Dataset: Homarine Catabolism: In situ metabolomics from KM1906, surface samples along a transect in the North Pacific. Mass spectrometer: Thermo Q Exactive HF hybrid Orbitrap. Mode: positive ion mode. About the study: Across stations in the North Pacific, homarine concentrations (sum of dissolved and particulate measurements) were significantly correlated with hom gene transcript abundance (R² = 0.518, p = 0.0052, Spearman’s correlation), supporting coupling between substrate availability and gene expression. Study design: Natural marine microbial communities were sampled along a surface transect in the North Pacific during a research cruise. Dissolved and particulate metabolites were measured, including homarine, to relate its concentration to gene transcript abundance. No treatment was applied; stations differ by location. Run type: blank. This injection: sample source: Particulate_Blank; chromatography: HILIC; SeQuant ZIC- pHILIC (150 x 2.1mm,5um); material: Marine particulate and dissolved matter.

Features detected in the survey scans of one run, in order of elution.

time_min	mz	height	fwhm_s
13.81	439.995	6.8e4	21
13.81	219.989	2.6e4	7
13.81	192.954	2.6e4	8
13.81	123.537	2.4e4	20
13.83	183.034	4.6e4	33
13.83	142.123	2.9e4	15
13.83	227.183	2.8e4	6
13.84	394.007	6.5e4	21
13.84	320.109	5.2e4	84
13.84	154.948	4.2e4	35
13.84	260.009	4.0e4	14
13.84	523.896	3.8e4	9
13.84	327.001	3.6e4	22
13.84	88.051	3.0e4	51
13.86	261.006	5.5e4	9
13.86	227.510	5.1e4	51
13.86	120.973	4.0e4	29
13.86	208.128	3.9e4	16
13.86	455.962	3.5e4	9
13.86	99.988	3.1e4	15
13.86	160.023	2.9e4	18
13.86	157.074	2.6e4	10
13.87	103.956	3.4e4	12
13.87	60.067	3.2e4	31
13.87	242.996	3.1e4	14
13.89	543.942	5.8e4	15
13.89	142.048	4.5e4	21
13.89	649.884	4.5e4	20
13.89	248.170	3.0e4	6
13.89	314.147	2.9e4	10
13.89	525.895	2.9e4	9
13.90	115.558	5.5e4	9
13.90	219.048	3.9e4	35
13.90	123.394	3.5e4	25
13.90	98.097	3.0e4	19
13.90	498.918	2.8e4	14
13.90	139.050	2.4e4	5
13.92	242.020	6.3e4	25
13.92	183.994	3.9e4	32
13.92	398.968	3.4e4	15
13.92	112.087	3.1e4	10
13.92	104.050	2.9e4	5
13.92	125.091	2.9e4	7
13.93	239.964	3.1e4	9
13.93	141.014	2.9e4	26
13.93	65.012	2.6e4	7
13.95	137.056	3.4e4	16
13.97	290.269	4.3e4	74
13.97	199.181	3.9e4	6
13.97	218.003	2.8e4	26
13.97	140.024	2.5e4	6
13.98	95.546	7.9e4	6
13.98	183.035	4.5e4	21
13.98	123.112	4.2e4	5
13.98	240.143	4.1e4	14
13.98	105.074	3.9e4	27
13.98	115.059	3.8e4	15
13.98	480.940	3.1e4	7
13.98	278.995	2.9e4	11
13.98	191.164	2.9e4	14
13.98	144.139	2.8e4	6
13.98	81.521	2.8e4	5
13.98	73.066	2.7e4	13
13.98	309.992	2.5e4	7
14.00	497.919	3.6e4	14
14.00	503.912	3.4e4	15
14.00	191.957	2.4e4	7
14.01	98.978	3.7e4	31
14.01	217.006	2.7e4	18
14.01	228.232	2.5e4	11
14.03	241.025	2.8e4	11
14.03	214.972	2.7e4	11
14.03	201.002	2.6e4	14
14.04	229.073	4.7e4	20
14.04	416.979	4.5e4	13
14.04	360.181	3.9e4	62
14.04	208.127	3.9e4	33
14.04	267.977	3.7e4	14
14.04	154.948	3.0e4	13
14.04	97.001	2.8e4	17
14.04	354.978	2.5e4	6
14.06	415.982	3.9e4	16
14.06	392.288	3.2e4	17
14.07	215.089	3.8e4	9
14.07	180.073	3.7e4	6
14.07	184.075	3.7e4	13
14.07	230.248	3.4e4	12
14.07	159.065	3.4e4	7
14.07	248.170	2.7e4	5
14.07	199.170	2.5e4	11
14.09	95.050	1.0e5	23
14.09	118.123	5.1e4	63
14.09	136.062	5.1e4	29
14.09	101.028	5.0e4	26
14.09	247.015	4.5e4	15
14.09	159.062	4.1e4	44
14.09	272.970	3.1e4	10
14.12	101.108	2.7e4	14
14.12	192.954	2.7e4	15
14.12	115.076	2.5e4	6
14.13	106.038	5.2e4	20
14.13	162.985	4.0e4	8
14.13	109.102	3.0e4	19
14.15	84.064	4.9e4	37
14.15	341.994	4.6e4	29
14.16	260.009	3.8e4	13
14.18	473.964	8.2e4	31
14.18	336.123	4.0e4	45
14.18	85.052	3.7e4	14
14.18	96.056	3.5e4	22
14.18	229.199	2.7e4	4
14.18	97.001	2.7e4	4
14.19	475.963	4.7e4	8
14.19	260.952	3.3e4	6
14.19	125.091	3.2e4	8
14.19	84.056	2.7e4	14
14.19	298.947	2.5e4	8
14.21	429.974	3.6e4	9
14.21	89.060	3.3e4	7
14.24	468.905	7.3e4	25
14.24	197.992	4.7e4	20
14.24	322.935	4.4e4	20
14.24	74.531	4.3e4	18
14.24	360.181	3.6e4	15
14.24	199.169	3.5e4	15
14.24	183.036	3.4e4	5
14.24	396.395	3.2e4	13
14.24	144.139	3.1e4	5
14.25	99.067	3.7e4	64
14.25	122.097	3.4e4	24
14.25	242.990	3.1e4	13
14.25	73.066	2.5e4	11
14.27	400.912	4.3e4	17
14.27	379.939	4.0e4	20
14.27	116.071	3.9e4	24
14.27	198.185	3.4e4	9
14.27	511.896	3.2e4	16
14.28	286.967	7.6e4	23
14.28	226.976	6.4e4	16
14.28	368.943	5.9e4	13
14.28	504.871	5.2e4	14
14.28	381.971	4.8e4	8
14.28	477.906	4.8e4	18
14.28	306.975	4.8e4	27
14.28	261.989	3.9e4	20
14.28	248.022	3.8e4	5
14.28	104.050	3.8e4	18
14.28	364.945	3.8e4	22
14.28	325.031	3.7e4	14
14.28	466.926	3.6e4	20
14.28	329.991	3.2e4	15
14.28	172.116	3.0e4	12
14.28	80.980	2.4e4	7
14.30	327.994	9.5e4	15
14.30	333.969	6.1e4	15
14.30	206.991	4.5e4	12
14.30	120.056	4.0e4	26
14.30	293.991	3.3e4	10
14.30	338.912	2.9e4	5
14.30	234.185	2.8e4	12
14.31	177.948	1.0e5	18
14.31	386.932	8.5e4	18
14.31	195.959	7.6e4	15
14.31	421.902	5.9e4	17
14.31	340.945	5.7e4	15
14.31	467.923	5.3e4	9
14.31	266.006	4.5e4	23
14.31	470.883	4.3e4	17
14.31	436.880	4.2e4	11
14.31	383.400	3.7e4	19
14.31	365.958	3.3e4	10
14.31	100.040	3.2e4	29
14.31	230.995	3.0e4	7
14.31	130.086	2.7e4	12
14.31	230.175	2.7e4	7
14.31	98.097	2.7e4	6
14.33	422.899	8.1e4	20
14.33	281.920	6.4e4	9
14.33	393.955	5.5e4	13
14.33	220.024	3.6e4	15
14.33	328.995	3.6e4	11
14.33	352.929	3.6e4	6
14.33	364.962	3.6e4	13
14.33	340.349	3.3e4	21
14.34	322.947	6.7e4	19
14.34	318.993	5.3e4	15
14.34	305.979	5.0e4	9
14.34	461.929	4.4e4	17
14.34	230.140	4.2e4	42
14.34	470.902	4.1e4	25
14.34	261.997	3.2e4	13
14.34	366.910	3.2e4	10
14.36	282.970	8.3e4	31
14.36	260.952	4.8e4	13
14.36	319.988	4.6e4	17
14.36	343.971	4.0e4	12
14.36	262.985	3.8e4	26
14.36	142.939	2.9e4	10
14.36	103.087	2.5e4	12
14.37	95.050	8.3e4	5
14.37	104.107	7.7e4	54
14.37	262.034	5.8e4	16
14.37	396.914	5.4e4	18
14.37	215.089	4.6e4	6
14.37	179.054	4.4e4	7
14.37	142.123	3.9e4	22
14.37	302.014	3.8e4	21
14.39	285.005	9.1e4	26
14.39	442.884	4.7e4	17
14.39	225.980	4.3e4	23
14.39	74.033	4.1e4	15
14.39	93.041	3.6e4	20
14.39	510.847	3.6e4	7
14.39	416.079	3.0e4	9
14.40	385.936	6.6e4	14
14.40	240.142	3.4e4	18
14.40	103.956	3.1e4	23
14.40	248.170	2.8e4	19
14.42	240.957	3.2e4	18
14.42	223.011	2.9e4	17
14.43	283.971	2.8e4	17
14.43	123.493	2.8e4	28
14.45	99.056	6.4e4	96
14.45	201.963	4.5e4	23
14.45	259.955	4.3e4	19
14.45	144.139	2.8e4	7
14.45	60.067	2.6e4	14
14.47	101.028	5.3e4	21
14.47	101.108	2.8e4	17
14.47	135.102	2.6e4	12
14.48	244.975	8.7e4	24
14.48	450.948	5.5e4	29
14.48	67.042	3.1e4	6
14.48	103.551	2.9e4	9
14.50	241.943	5.3e4	28
14.50	429.974	3.1e4	10
14.51	474.966	4.1e4	29
14.51	73.077	3.8e4	27
14.51	199.169	3.4e4	20
14.51	179.054	2.9e4	23
14.53	217.107	6.0e4	45
14.54	257.921	2.6e4	5
14.56	357.972	4.3e4	27
14.56	354.099	3.8e4	10
14.57	159.065	3.4e4	31
14.57	105.074	3.3e4	62
14.57	340.083	3.0e4	6
14.59	227.513	4.8e4	15
14.59	229.072	4.4e4	28
14.59	228.232	4.3e4	19
14.59	153.033	3.4e4	15
14.59	316.000	3.4e4	16
14.59	122.097	3.2e4	6
14.59	229.016	2.9e4	16
14.59	247.961	2.7e4	16
14.59	143.003	2.7e4	8
14.60	334.090	4.8e4	60
14.60	290.269	3.3e4	13
14.60	88.051	3.0e4	12
14.60	81.521	2.6e4	10
14.62	95.050	1.0e5	17
14.62	183.033	3.8e4	13
14.62	289.985	2.9e4	6
14.62	98.097	2.7e4	13
14.62	145.986	2.6e4	12
14.63	89.108	3.4e4	15
14.63	112.076	3.2e4	8
14.63	314.147	2.9e4	10
14.63	392.288	2.8e4	6
14.63	125.082	2.7e4	7
14.65	99.988	3.4e4	18
14.65	116.953	2.8e4	21
14.67	383.399	3.7e4	11
14.67	73.066	3.2e4	29
14.68	219.048	4.1e4	60
14.68	192.062	3.3e4	19
14.68	97.001	3.1e4	18
14.68	144.031	3.0e4	8
14.70	83.018	6.6e4	16
14.70	104.050	3.6e4	11
14.70	162.985	3.4e4	19
14.70	120.056	2.7e4	10
14.70	241.004	2.5e4	9
14.71	341.104	4.6e4	51
14.71	218.003	3.8e4	15
14.71	137.056	3.3e4	45
14.73	91.030	5.9e4	26
14.73	74.033	3.4e4	15
14.73	649.884	3.4e4	16
14.73	456.959	2.9e4	7
14.74	74.061	8.4e4	92
14.74	83.039	5.3e4	17
14.74	183.033	3.7e4	9
14.74	167.062	3.0e4	18
14.74	412.948	2.9e4	7
14.77	262.050	2.9e4	11
14.77	65.012	2.8e4	18
14.77	302.998	2.7e4	4
14.77	240.986	2.6e4	17
14.77	74.531	2.6e4	8
14.79	225.038	4.0e4	7
14.79	248.170	3.3e4	6
14.79	201.001	3.3e4	8
14.79	188.923	2.8e4	10
14.79	368.958	2.4e4	9
14.80	183.994	3.1e4	15
14.82	499.952	5.0e4	28
14.82	145.028	3.6e4	20
14.82	178.023	3.2e4	18
14.82	353.982	3.0e4	6
14.82	648.887	2.9e4	6
14.82	247.961	2.8e4	6
14.82	100.040	2.4e4	6
14.83	626.910	4.1e4	6
14.83	141.014	3.6e4	14
14.83	135.102	3.5e4	14
14.83	278.995	3.3e4	15
14.83	191.957	3.2e4	17
14.83	175.990	2.8e4	19
14.83	236.074	2.8e4	16
14.83	67.042	2.7e4	9
14.85	327.001	4.5e4	22
14.85	261.006	3.8e4	10
14.85	161.013	3.6e4	11
14.85	241.004	3.5e4	5
14.85	123.394	3.5e4	30
14.85	96.056	2.7e4	19
14.85	502.916	2.5e4	6
14.86	438.998	7.1e4	44
14.86	161.096	5.6e4	149
14.86	340.084	4.6e4	11
14.86	290.269	4.0e4	11
14.86	272.970	3.9e4	15
14.86	628.910	3.7e4	11
14.86	383.400	3.5e4	8
14.86	144.139	3.1e4	13
14.88	95.050	9.4e4	4
14.88	314.147	3.5e4	9
14.88	229.073	3.4e4	19
14.88	242.996	2.9e4	11
14.88	130.086	2.7e4	8
14.89	230.140	3.4e4	44
14.89	392.288	3.2e4	17
14.89	226.034	2.9e4	6
14.91	500.950	6.6e4	15
14.91	496.918	5.4e4	23
14.91	95.019	4.4e4	140
14.91	253.016	3.6e4	17
14.91	122.689	3.4e4	36
14.91	199.181	3.2e4	37
14.91	97.001	2.8e4	5
14.91	396.395	2.8e4	14
14.92	83.018	7.7e4	17
14.92	354.099	3.7e4	14
14.92	199.170	3.6e4	6
14.92	497.920	3.4e4	16
14.94	125.091	4.2e4	22
14.94	229.199	3.4e4	31
14.94	279.002	3.2e4	5
14.94	74.033	2.8e4	9
14.94	81.521	2.7e4	17
14.95	179.054	4.0e4	29
14.95	456.959	3.7e4	8
14.95	89.108	3.6e4	8
14.97	142.048	6.0e4	46
14.97	227.511	5.3e4	25
14.97	183.034	4.2e4	5
14.97	109.102	3.8e4	44
14.97	136.062	3.7e4	22
14.97	171.138	3.2e4	14
14.97	141.074	3.2e4	19
14.97	523.896	3.1e4	19
14.98	116.071	3.3e4	45
14.98	201.019	2.9e4	11
15.00	120.973	4.8e4	35
15.00	192.954	3.3e4	27
15.01	360.181	4.1e4	49
15.01	170.118	2.8e4	7
15.03	122.072	9.3e4	34
15.03	415.982	5.5e4	36
15.03	394.007	5.2e4	22
15.03	148.061	4.0e4	35
15.03	248.170	2.7e4	9
15.03	115.060	2.6e4	8
15.04	502.915	4.8e4	15
15.04	161.013	3.6e4	8
15.04	121.966	3.3e4	5
15.04	123.394	3.3e4	10
15.04	74.531	3.2e4	14
15.04	162.985	3.2e4	5
15.04	98.990	2.9e4	11
15.04	353.982	2.8e4	9
15.06	649.884	4.1e4	12
15.06	188.923	3.3e4	5
15.06	241.004	3.2e4	10
15.06	159.008	3.1e4	38
15.06	396.037	2.9e4	18
15.06	289.984	2.7e4	7
15.07	316.000	4.7e4	47
15.07	115.558	4.4e4	34
